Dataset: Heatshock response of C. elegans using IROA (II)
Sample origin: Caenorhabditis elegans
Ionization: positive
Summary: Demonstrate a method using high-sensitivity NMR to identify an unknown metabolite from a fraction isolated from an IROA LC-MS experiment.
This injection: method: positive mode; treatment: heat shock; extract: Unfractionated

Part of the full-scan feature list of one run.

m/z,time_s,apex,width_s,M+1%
651.396,542,8.1e5,6,-
657.376,542,7.9e5,6,-
317.289,542,7.8e5,4,-
336.626,542,7.7e5,6,-
427.267,542,7.6e5,7,-
151.148,542,7.6e5,13,-
337.630,542,7.4e5,6,-
320.299,542,6.9e5,4,-
297.262,542,6.4e5,6,-
313.315,542,6.3e5,6,-
494.320,542,6.2e5,4,-
314.318,542,6.1e5,8,-
312.312,542,6.0e5,6,-
468.272,542,5.4e5,4,-
347.182,542,5.3e5,4,-
274.274,543,3.6e6,6,17
215.164,543,2.6e6,4,-
197.154,543,1.4e6,7,-
285.291,543,6.2e5,10,-
301.075,544,8.7e6,4,-
244.191,544,3.1e6,6,10
209.154,544,2.3e6,6,-
301.285,544,2.0e6,6,-
305.209,544,1.1e6,7,-
227.164,545,4.1e6,5,12
249.146,545,1.4e6,7,-
317.196,545,1.3e6,5,-
230.248,546,1.8e6,6,-
339.178,546,1.1e6,5,-
219.188,546,7.3e5,7,-
180.081,546,5.4e5,5,-
428.300,547,6.2e6,4,-
429.303,547,5.7e6,4,-
427.296,547,4.5e6,4,-
270.125,547,4.5e6,4,-
253.276,547,4.3e6,4,-
254.279,547,4.1e6,4,-
412.246,547,3.3e6,4,-
430.306,547,3.2e6,4,-
634.388,547,3.1e6,7,-
